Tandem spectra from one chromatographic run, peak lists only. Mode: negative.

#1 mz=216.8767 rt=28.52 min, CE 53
peakList <- data.frame(moz = c(189.8112, 181.7746, 140.3518, 138.0957, 116.7899, 61.9883, 60.8415, 54.7593),
  intensity = c(51, 46, 49, 48, 45, 100, 42, 37))

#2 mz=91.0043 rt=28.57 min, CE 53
peakList <- data.frame(moz = c(85.6041, 81.7209, 80.6300, 80.5527, 72.1308, 66.5248, 66.1317, 53.8208, 50.9811),
  intensity = c(77, 100, 81, 94, 79, 72, 79, 74, 87))

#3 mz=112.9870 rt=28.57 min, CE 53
peakList <- data.frame(moz = c(104.8126, 101.1175, 91.9761, 74.1753, 68.9958, 59.1015),
  intensity = c(7, 6, 6, 6, 100, 5))

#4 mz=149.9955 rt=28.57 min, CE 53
peakList <- data.frame(moz = c(149.9957, 108.9345, 106.0060, 103.0233, 91.9757),
  intensity = c(100, 24, 41, 25, 26))

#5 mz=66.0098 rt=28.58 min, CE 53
peakList <- data.frame(moz = c(66.0098),
  intensity = c(100))

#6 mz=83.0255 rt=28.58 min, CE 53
peakList <- data.frame(moz = c(83.0257, 62.0611, 60.8754, 60.1482, 60.1449, 57.1844, 50.6798),
  intensity = c(100, 26, 27, 31, 27, 26, 25))

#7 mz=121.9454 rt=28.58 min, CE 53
peakList <- data.frame(moz = c(74.0262, 63.3874, 61.9883, 61.6317, 57.3374, 50.2224),
  intensity = c(18, 17, 100, 18, 16, 16))

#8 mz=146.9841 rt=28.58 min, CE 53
peakList <- data.frame(moz = c(118.0105, 103.8719, 86.9223, 61.9882),
  intensity = c(4, 5, 4, 100))

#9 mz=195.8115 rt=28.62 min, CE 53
peakList <- data.frame(moz = c(195.8119, 160.8431, 93.1434, 85.5974, 84.8570, 79.9251, 74.2618, 65.2461, 57.1688, 55.5144),
  intensity = c(17, 100, 6, 5, 6, 6, 6, 5, 5, 5))

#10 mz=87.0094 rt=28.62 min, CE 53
peakList <- data.frame(moz = c(87.0094, 76.5487, 72.8455, 61.2456, 58.6595, 56.9090, 53.2402),
  intensity = c(100, 66, 67, 67, 85, 60, 54))

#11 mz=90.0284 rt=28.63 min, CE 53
peakList <- data.frame(moz = c(90.0284, 71.9765, 71.7894),
  intensity = c(100, 11, 13))

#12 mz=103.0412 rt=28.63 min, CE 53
peakList <- data.frame(moz = c(76.6065, 70.3069, 63.3761),
  intensity = c(99, 100, 98))

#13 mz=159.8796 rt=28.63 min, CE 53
peakList <- data.frame(moz = c(159.8797, 148.0628, 141.8696, 107.0578, 63.0223),
  intensity = c(100, 100, 93, 86, 78))

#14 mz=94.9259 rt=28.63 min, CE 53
peakList <- data.frame(moz = c(88.2937, 81.4077, 61.1221, 55.4384),
  intensity = c(92, 100, 89, 79))

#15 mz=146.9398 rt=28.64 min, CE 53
peakList <- data.frame(moz = c(91.9756, 77.0207, 68.0763, 61.9883),
  intensity = c(4, 3, 3, 100))

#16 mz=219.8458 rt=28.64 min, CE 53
peakList <- data.frame(moz = c(219.8455, 202.8880, 184.8779, 56.9836),
  intensity = c(93, 100, 66, 31))

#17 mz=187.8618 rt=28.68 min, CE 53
peakList <- data.frame(moz = c(159.8798, 141.8693, 124.9109, 61.9882, 53.9357),
  intensity = c(82, 100, 7, 91, 7))

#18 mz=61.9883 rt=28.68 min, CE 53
peakList <- data.frame(moz = c(61.9882),
  intensity = c(100))

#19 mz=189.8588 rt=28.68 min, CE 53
peakList <- data.frame(moz = c(161.8770, 143.8664, 131.0292, 61.9883, 61.9834),
  intensity = c(53, 78, 18, 100, 16))

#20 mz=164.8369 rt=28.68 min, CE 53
peakList <- data.frame(moz = c(164.8371, 151.4233, 90.7987, 90.0653, 72.7919, 55.4577, 51.5901),
  intensity = c(100, 17, 17, 16, 15, 16, 14))

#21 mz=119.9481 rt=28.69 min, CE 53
peakList <- data.frame(moz = c(118.4203, 97.7755, 61.9883, 50.0525),
  intensity = c(9, 8, 100, 7))

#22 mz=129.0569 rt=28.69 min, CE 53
peakList <- data.frame(moz = c(118.5252, 87.8601, 85.8659, 84.9439, 79.8211, 63.6692, 63.2068, 59.0182),
  intensity = c(85, 78, 91, 100, 86, 75, 77, 81))

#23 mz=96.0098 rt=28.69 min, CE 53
peakList <- data.frame(moz = c(89.9057, 79.0275, 73.9333, 68.0144, 61.9902, 50.0034),
  intensity = c(60, 67, 58, 100, 50, 80))

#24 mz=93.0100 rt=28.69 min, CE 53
peakList <- data.frame(moz = c(93.0101, 75.9908, 65.0145),
  intensity = c(100, 38, 98))

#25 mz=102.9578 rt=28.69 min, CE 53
peakList <- data.frame(moz = c(63.7521, 59.0136, 58.6701, 58.4956, 55.8848, 53.8213),
  intensity = c(58, 100, 68, 70, 61, 63))

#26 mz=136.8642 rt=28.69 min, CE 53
peakList <- data.frame(moz = c(136.8645, 105.2374, 93.0355, 64.0531, 61.1583, 57.1418, 56.6907, 55.6970, 53.4563),
  intensity = c(47, 34, 100, 34, 41, 44, 36, 33, 31))

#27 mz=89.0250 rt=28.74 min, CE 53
peakList <- data.frame(moz = c(89.0251, 87.0094, 71.0140),
  intensity = c(100, 3, 3))

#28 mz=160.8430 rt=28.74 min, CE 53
peakList <- data.frame(moz = c(160.8432, 116.2014, 96.1665, 92.7633, 91.9773, 88.0182, 86.5588, 72.4559),
  intensity = c(100, 9, 7, 8, 9, 8, 8, 9))

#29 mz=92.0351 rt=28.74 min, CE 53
peakList <- data.frame(moz = c(92.0352, 83.9468, 64.7195, 63.8271, 63.8203, 58.8681, 52.2634),
  intensity = c(100, 13, 13, 10, 12, 13, 13))

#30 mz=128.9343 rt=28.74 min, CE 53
peakList <- data.frame(moz = c(84.9437, 70.7478, 68.0794, 67.1984),
  intensity = c(100, 33, 28, 27))

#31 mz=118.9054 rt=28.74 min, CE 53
peakList <- data.frame(moz = c(50.4516),
  intensity = c(100))

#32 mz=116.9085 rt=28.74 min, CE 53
peakList <- data.frame(moz = c(101.9593, 99.9266, 73.0296),
  intensity = c(18, 100, 22))

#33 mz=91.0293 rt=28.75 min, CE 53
peakList <- data.frame(moz = c(71.3732, 67.1820, 62.7551, 55.6926, 53.1515),
  intensity = c(87, 94, 100, 90, 82))

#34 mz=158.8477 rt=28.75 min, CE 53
peakList <- data.frame(moz = c(126.5395, 108.8339, 105.4576, 91.4792, 86.2919, 83.6049, 68.0260, 58.8993, 52.2975, 51.9391),
  intensity = c(100, 96, 85, 83, 90, 76, 85, 91, 69, 67))

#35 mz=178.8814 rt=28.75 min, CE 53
peakList <- data.frame(moz = c(178.8816, 142.2389, 98.8709, 62.2750, 57.9755),
  intensity = c(30, 23, 27, 20, 100))

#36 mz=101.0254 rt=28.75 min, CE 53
peakList <- data.frame(moz = c(66.0751, 61.9232, 52.7527, 52.4272),
  intensity = c(99, 100, 89, 88))

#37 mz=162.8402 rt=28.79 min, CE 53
peakList <- data.frame(moz = c(162.8403, 82.9029, 70.4033, 61.1513),
  intensity = c(100, 6, 6, 7))

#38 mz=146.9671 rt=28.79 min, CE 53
peakList <- data.frame(moz = c(70.4569, 61.9883),
  intensity = c(3, 100))

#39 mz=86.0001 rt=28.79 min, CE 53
peakList <- data.frame(moz = c(86.0002, 83.6310, 70.0904, 57.3245),
  intensity = c(100, 22, 19, 21))

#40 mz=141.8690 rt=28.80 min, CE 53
peakList <- data.frame(moz = c(127.5062, 82.8459, 78.2168, 74.1047, 70.8370, 59.8727, 52.2079),
  intensity = c(100, 97, 73, 74, 81, 71, 67))

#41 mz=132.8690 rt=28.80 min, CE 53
peakList <- data.frame(moz = c(132.8690, 92.3080, 75.3851, 66.1697, 61.4162, 60.1022, 59.2322, 58.0167, 51.1085),
  intensity = c(100, 20, 18, 18, 20, 19, 21, 19, 18))

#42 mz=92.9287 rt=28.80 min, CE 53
peakList <- data.frame(moz = c(60.8999, 54.3155),
  intensity = c(100, 65))

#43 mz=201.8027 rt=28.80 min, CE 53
peakList <- data.frame(moz = c(164.8370, 126.0317, 107.8323, 62.8688),
  intensity = c(100, 69, 79, 61))

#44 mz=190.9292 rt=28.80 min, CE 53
peakList <- data.frame(moz = c(129.2472, 106.5750, 95.5702, 85.4363, 71.4253, 69.3230, 68.4546, 65.4907, 61.9102, 61.5042),
  intensity = c(100, 99, 86, 91, 76, 94, 90, 80, 79, 78))

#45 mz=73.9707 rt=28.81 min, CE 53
peakList <- data.frame(moz = c(68.3091, 56.8001, 52.8094),
  intensity = c(100, 86, 98))

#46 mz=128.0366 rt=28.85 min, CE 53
peakList <- data.frame(moz = c(106.0788, 102.4287, 78.6087, 75.0571, 59.6601, 52.9798),
  intensity = c(99, 100, 85, 83, 82, 81))

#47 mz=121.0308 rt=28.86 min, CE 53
peakList <- data.frame(moz = c(121.0310, 117.5923, 116.5000, 99.2263, 87.5788, 80.5688, 61.6499, 52.8412, 52.1443, 51.0186),
  intensity = c(100, 36, 41, 39, 35, 36, 30, 30, 27, 27))

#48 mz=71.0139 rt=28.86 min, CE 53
peakList <- data.frame(moz = c(71.0138),
  intensity = c(100))

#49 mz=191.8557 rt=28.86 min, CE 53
peakList <- data.frame(moz = c(145.8643, 63.0664, 61.9883, 50.9650),
  intensity = c(100, 69, 84, 63))

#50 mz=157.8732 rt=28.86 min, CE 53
peakList <- data.frame(moz = c(105.6421, 91.6456, 82.8051, 57.9755),
  intensity = c(35, 28, 28, 100))

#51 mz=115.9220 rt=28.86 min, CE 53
peakList <- data.frame(moz = c(114.0441, 72.5520, 67.0439, 55.8756, 53.7003),
  intensity = c(94, 100, 88, 78, 77))

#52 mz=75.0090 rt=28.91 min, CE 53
peakList <- data.frame(moz = c(75.0090, 70.7072, 63.1762, 59.6317, 59.3639, 56.8822, 54.5314, 53.7403, 52.6132, 50.5611),
  intensity = c(100, 30, 30, 30, 29, 26, 31, 25, 30, 30))

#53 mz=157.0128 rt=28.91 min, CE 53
peakList <- data.frame(moz = c(89.0252, 67.0746, 64.0185, 59.8955),
  intensity = c(100, 52, 62, 52))

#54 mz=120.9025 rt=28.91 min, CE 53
peakList <- data.frame(moz = c(109.4796, 103.8161, 76.6619, 55.9812),
  intensity = c(98, 99, 100, 83))

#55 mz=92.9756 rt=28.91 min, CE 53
peakList <- data.frame(moz = c(65.0145, 63.5220, 58.3595, 52.2723),
  intensity = c(100, 67, 66, 50))

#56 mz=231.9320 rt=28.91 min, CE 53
peakList <- data.frame(moz = c(105.9940, 103.1471, 91.9750, 87.6099, 71.8615, 61.9881),
  intensity = c(64, 89, 100, 58, 54, 71))

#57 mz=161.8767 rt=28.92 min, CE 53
peakList <- data.frame(moz = c(147.1712, 143.8669, 102.1240, 91.9754, 80.0404),
  intensity = c(59, 88, 61, 100, 62))

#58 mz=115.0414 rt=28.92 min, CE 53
peakList <- data.frame(moz = c(111.7778, 97.5088, 91.9740, 67.7196, 61.6351, 59.9677, 50.9730),
  intensity = c(94, 82, 82, 72, 100, 73, 75))

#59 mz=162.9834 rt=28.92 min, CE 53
peakList <- data.frame(moz = c(143.5102),
  intensity = c(100))

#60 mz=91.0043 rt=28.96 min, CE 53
peakList <- data.frame(moz = c(89.2009, 85.4667, 52.8000),
  intensity = c(98, 100, 89))

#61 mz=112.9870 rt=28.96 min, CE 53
peakList <- data.frame(moz = c(91.9751, 76.2384, 75.8503, 68.9958, 66.7031, 64.9069, 60.1212),
  intensity = c(7, 6, 9, 100, 7, 7, 6))

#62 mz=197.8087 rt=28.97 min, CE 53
peakList <- data.frame(moz = c(197.8081, 178.1594, 162.8401, 160.8436, 91.9749, 52.9674),
  intensity = c(56, 10, 100, 38, 7, 6))

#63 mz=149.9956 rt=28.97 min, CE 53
peakList <- data.frame(moz = c(149.9957, 65.7200, 63.9874, 50.3467),
  intensity = c(100, 49, 50, 52))

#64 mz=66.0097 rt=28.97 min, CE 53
peakList <- data.frame(moz = c(66.0098, 53.9014, 50.2011),
  intensity = c(100, 7, 7))

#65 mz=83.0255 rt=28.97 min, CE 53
peakList <- data.frame(moz = c(83.0256, 61.6744),
  intensity = c(100, 36))

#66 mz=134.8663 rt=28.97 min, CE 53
peakList <- data.frame(moz = c(134.8668, 116.7259, 106.7975, 68.5296, 60.5892, 59.9938),
  intensity = c(100, 31, 29, 28, 26, 26))

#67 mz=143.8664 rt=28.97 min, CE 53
peakList <- data.frame(moz = c(143.8660, 113.2842, 78.9916, 77.0247),
  intensity = c(100, 89, 94, 80))

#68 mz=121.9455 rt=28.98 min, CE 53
peakList <- data.frame(moz = c(61.9882, 55.3952, 53.0255),
  intensity = c(100, 15, 12))

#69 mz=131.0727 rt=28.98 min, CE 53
peakList <- data.frame(moz = c(109.6635, 67.3539, 60.5998, 57.1652, 54.4515),
  intensity = c(100, 86, 90, 90, 85))

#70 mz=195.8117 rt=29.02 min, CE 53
peakList <- data.frame(moz = c(195.8123, 160.8434, 82.8883),
  intensity = c(38, 100, 4))

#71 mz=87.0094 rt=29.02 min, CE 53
peakList <- data.frame(moz = c(87.0095, 84.9747, 50.5999),
  intensity = c(100, 67, 49))

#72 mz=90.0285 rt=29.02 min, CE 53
peakList <- data.frame(moz = c(90.0284, 66.9961, 63.9157),
  intensity = c(100, 13, 11))

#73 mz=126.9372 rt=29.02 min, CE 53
peakList <- data.frame(moz = c(86.8136, 82.9466, 62.6719, 54.8593, 53.2862, 51.1678),
  intensity = c(24, 100, 31, 23, 20, 19))

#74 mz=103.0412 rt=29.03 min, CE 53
peakList <- data.frame(moz = c(93.9436, 91.9967, 90.0724, 88.0762, 84.9721, 69.8948, 66.9579, 63.9896, 61.9883, 57.0201),
  intensity = c(75, 100, 88, 79, 85, 76, 92, 74, 79, 83))

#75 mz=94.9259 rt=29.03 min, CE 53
peakList <- data.frame(moz = c(91.9758, 91.1968, 65.8388),
  intensity = c(100, 89, 78))

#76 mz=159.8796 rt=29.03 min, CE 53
peakList <- data.frame(moz = c(141.8694, 103.1126, 95.2123, 67.6661, 55.6337),
  intensity = c(100, 64, 71, 70, 65))

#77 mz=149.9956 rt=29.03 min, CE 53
peakList <- data.frame(moz = c(128.6953, 86.3336, 52.8678, 52.8471),
  intensity = c(100, 100, 84, 97))

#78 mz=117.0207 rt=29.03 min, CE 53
peakList <- data.frame(moz = c(109.4311, 99.9268, 85.4495, 83.6615, 60.0496, 56.8868, 56.8147, 51.3673),
  intensity = c(17, 100, 14, 14, 14, 14, 14, 13))

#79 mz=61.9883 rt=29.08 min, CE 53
peakList <- data.frame(moz = c(61.9883),
  intensity = c(100))

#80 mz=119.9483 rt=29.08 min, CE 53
peakList <- data.frame(moz = c(104.3861, 61.9883, 50.7438),
  intensity = c(7, 100, 7))

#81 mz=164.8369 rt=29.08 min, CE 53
peakList <- data.frame(moz = c(164.8371, 157.4879, 132.9416, 78.5953, 61.6345, 54.7152, 53.8936),
  intensity = c(100, 35, 36, 36, 32, 30, 34))

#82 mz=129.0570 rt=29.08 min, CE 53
peakList <- data.frame(moz = c(84.9441, 56.3111, 50.7394),
  intensity = c(100, 70, 65))

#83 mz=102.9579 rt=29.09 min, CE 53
peakList <- data.frame(moz = c(100.6454, 83.4965, 81.7342, 70.2788, 62.3981),
  intensity = c(91, 98, 93, 100, 92))

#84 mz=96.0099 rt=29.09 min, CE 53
peakList <- data.frame(moz = c(75.1076, 70.0694, 68.0142, 50.0033),
  intensity = c(30, 35, 100, 35))

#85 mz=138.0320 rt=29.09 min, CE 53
peakList <- data.frame(moz = c(72.5388, 57.2485, 52.0794),
  intensity = c(100, 81, 79))

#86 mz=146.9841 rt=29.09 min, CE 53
peakList <- data.frame(moz = c(120.2612, 89.0254, 61.9882),
  intensity = c(3, 3, 100))

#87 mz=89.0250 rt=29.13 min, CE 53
peakList <- data.frame(moz = c(89.0250, 87.0092, 71.9962, 71.0140),
  intensity = c(100, 1, 1, 2))

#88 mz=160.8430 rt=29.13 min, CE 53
peakList <- data.frame(moz = c(160.8433, 140.8367, 134.5842, 133.6420, 90.6173, 80.0039, 61.4110, 52.8000),
  intensity = c(100, 10, 12, 11, 9, 8, 8, 8))

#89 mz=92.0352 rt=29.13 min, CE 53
peakList <- data.frame(moz = c(92.0351, 80.2700, 72.1361, 57.4019, 51.5497),
  intensity = c(100, 16, 21, 20, 14))

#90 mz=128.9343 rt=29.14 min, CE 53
peakList <- data.frame(moz = c(84.9433, 67.9906, 60.8588),
  intensity = c(100, 65, 59))

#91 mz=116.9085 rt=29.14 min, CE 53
peakList <- data.frame(moz = c(99.9268, 73.0296, 58.5592, 56.5024, 53.4182, 53.2717),
  intensity = c(100, 19, 13, 13, 12, 14))

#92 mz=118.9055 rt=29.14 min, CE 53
peakList <- data.frame(moz = c(108.9372, 64.0185, 62.5631, 53.4188),
  intensity = c(100, 82, 79, 71))

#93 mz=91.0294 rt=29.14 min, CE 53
peakList <- data.frame(moz = c(91.0294, 87.6938, 64.0686, 57.6516, 52.2706),
  intensity = c(100, 95, 91, 84, 77))

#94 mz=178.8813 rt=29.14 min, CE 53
peakList <- data.frame(moz = c(178.8803, 142.6891, 120.8075, 112.7112, 91.9617, 85.3674, 78.4050, 57.9756, 55.7743),
  intensity = c(28, 23, 24, 19, 19, 19, 18, 100, 18))

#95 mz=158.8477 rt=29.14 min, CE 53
peakList <- data.frame(moz = c(133.9156, 105.3805, 97.0871, 77.3301, 66.6784, 61.3166),
  intensity = c(80, 90, 100, 88, 74, 77))

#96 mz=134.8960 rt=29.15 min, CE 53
peakList <- data.frame(moz = c(88.0063, 54.9404, 54.0724),
  intensity = c(100, 85, 92))

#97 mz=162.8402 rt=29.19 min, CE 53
peakList <- data.frame(moz = c(162.8403, 127.4610, 97.1870, 82.1445, 76.4380, 68.9068, 66.4115, 66.2425, 61.7958, 58.5108),
  intensity = c(100, 19, 19, 17, 19, 17, 19, 19, 18, 18))

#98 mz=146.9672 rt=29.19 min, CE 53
peakList <- data.frame(moz = c(89.0249, 61.9883),
  intensity = c(4, 100))

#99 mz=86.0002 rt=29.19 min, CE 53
peakList <- data.frame(moz = c(86.0003, 56.9530),
  intensity = c(100, 24))

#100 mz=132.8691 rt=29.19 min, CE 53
peakList <- data.frame(moz = c(132.8689, 94.9042, 92.0880, 71.0787),
  intensity = c(100, 31, 28, 25))

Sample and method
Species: Rattus norvegicus
Mass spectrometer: Thermo Q Exactive Orbitrap
Study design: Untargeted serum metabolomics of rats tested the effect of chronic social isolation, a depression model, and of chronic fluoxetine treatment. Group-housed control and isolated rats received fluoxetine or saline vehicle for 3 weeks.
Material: serum
Time: 3 weeks treatment
Health: control (group housed)
Treatment: vehicle (saline)
Sample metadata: group: Control
Project: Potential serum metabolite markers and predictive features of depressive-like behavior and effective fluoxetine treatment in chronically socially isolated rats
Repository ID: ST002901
